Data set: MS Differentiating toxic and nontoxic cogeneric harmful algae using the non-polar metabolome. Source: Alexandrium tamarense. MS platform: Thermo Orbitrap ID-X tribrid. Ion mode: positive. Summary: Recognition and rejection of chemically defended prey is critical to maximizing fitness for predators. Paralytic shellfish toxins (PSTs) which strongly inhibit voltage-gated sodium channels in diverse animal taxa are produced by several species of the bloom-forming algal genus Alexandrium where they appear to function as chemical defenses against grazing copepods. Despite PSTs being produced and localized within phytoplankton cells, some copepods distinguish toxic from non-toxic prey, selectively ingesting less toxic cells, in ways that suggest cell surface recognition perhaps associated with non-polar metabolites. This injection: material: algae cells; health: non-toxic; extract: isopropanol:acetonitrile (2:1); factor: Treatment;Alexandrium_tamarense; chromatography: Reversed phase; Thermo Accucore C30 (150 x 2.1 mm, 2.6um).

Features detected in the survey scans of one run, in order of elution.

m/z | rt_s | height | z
824.677 | 430 | 1.6e6 | 1
1096.852 | 430 | 9.4e5 | 1
173.449 | 430 | 8.8e5 | -
1679.319 | 430 | 8.0e5 | 1
1755.350 | 430 | 5.6e5 | 1
1014.813 | 430 | 4.7e5 | -
996.802 | 430 | 4.0e5 | -
920.734 | 430 | 3.8e5 | -
891.647 | 430 | 3.5e6 | 1
848.677 | 430 | 3.0e6 | 1
1703.319 | 430 | 2.9e6 | 1
1729.334 | 430 | 1.8e6 | 1
1708.274 | 430 | 1.3e6 | 1
1033.803 | 430 | 1.1e6 | -
881.606 | 430 | 1.0e6 | 1
1299.032 | 430 | 7.5e5 | 1
907.621 | 430 | 4.6e5 | -
945.610 | 430 | 4.6e5 | -
905.800 | 430 | 4.1e5 | -
870.754 | 430 | 3.9e5 | -
684.614 | 430 | 3.9e5 | -
874.692 | 431 | 3.7e6 | 1
786.661 | 431 | 2.4e6 | 1
936.765 | 431 | 2.3e6 | -
982.750 | 431 | 1.7e6 | 1
746.609 | 431 | 1.2e6 | 1
956.683 | 431 | 1.0e6 | 1
798.661 | 431 | 1.0e6 | 1
1734.290 | 431 | 1.0e6 | 1
902.723 | 431 | 7.8e5 | -
903.727 | 431 | 7.4e5 | -
942.776 | 431 | 7.4e5 | -
1456.106 | 431 | 5.8e5 | 1
1006.844 | 431 | 5.8e5 | 1
933.619 | 431 | 5.7e5 | 1
782.666 | 431 | 5.0e5 | -
1578.019 | 431 | 4.2e5 | -
569.457 | 431 | 3.9e5 | -
862.749 | 431 | 2.8e6 | 1
928.760 | 431 | 2.1e6 | 1
954.776 | 431 | 1.7e6 | 1
888.765 | 431 | 1.3e6 | -
882.755 | 431 | 5.8e5 | 1
814.683 | 431 | 5.5e5 | -
279.159 | 432 | 6.5e5 | -
867.705 | 432 | 5.6e5 | 1
1068.349 | 432 | 5.1e5 | 1
933.716 | 432 | 4.3e5 | -
969.694 | 432 | 2.5e6 | 1
1048.833 | 432 | 1.2e6 | 1
992.770 | 432 | 1.0e6 | -
934.719 | 432 | 4.9e5 | -
838.750 | 432 | 4.6e5 | 1
1426.968 | 432 | 4.2e5 | 1
1019.710 | 433 | 3.2e6 | 1
1084.833 | 433 | 2.1e6 | 1
1229.345 | 433 | 2.1e6 | 1
1034.817 | 433 | 1.6e6 | 1
1098.849 | 433 | 1.5e6 | 1
1476.984 | 433 | 9.1e5 | 1
1244.362 | 433 | 6.7e5 | 1
1243.361 | 433 | 5.3e5 | -
992.849 | 433 | 4.3e5 | -
1043.789 | 433 | 9.4e5 | 1
732.618 | 433 | 4.0e5 | -
1002.755 | 433 | 4.0e5 | -
866.723 | 434 | 3.2e6 | 1
1501.967 | 434 | 1.5e6 | 1
926.723 | 434 | 1.2e6 | 1
984.765 | 434 | 5.1e5 | -
1713.344 | 434 | 4.2e5 | -
721.578 | 435 | 3.7e6 | 1
912.765 | 435 | 1.6e6 | 1
1537.281 | 435 | 1.5e6 | 1
814.732 | 435 | 7.1e5 | -
774.661 | 435 | 5.5e5 | 1
1450.968 | 435 | 5.0e5 | 1
1520.254 | 435 | 4.4e5 | 1
772.685 | 435 | 2.4e6 | 1
743.633 | 435 | 1.7e6 | 1
1683.350 | 435 | 1.7e6 | 1
1398.184 | 435 | 1.6e6 | 1
1688.305 | 435 | 6.6e5 | 1
1566.236 | 435 | 6.6e5 | 1
1415.211 | 435 | 6.4e5 | 1
1660.354 | 435 | 5.7e5 | -
372.319 | 435 | 5.3e5 | -
1593.255 | 435 | 4.9e5 | -
1003.758 | 435 | 4.0e5 | -
916.739 | 436 | 3.6e6 | 1
1733.366 | 436 | 2.4e6 | 1
1561.281 | 436 | 2.3e6 | 1
1587.296 | 436 | 1.6e6 | 1
1707.350 | 436 | 1.5e6 | 1
1759.382 | 436 | 8.8e5 | 1
1738.321 | 436 | 8.5e5 | 1
894.754 | 436 | 7.6e5 | 1
1544.253 | 436 | 7.2e5 | 1
882.718 | 436 | 6.3e5 | 1
904.739 | 436 | 4.9e5 | -
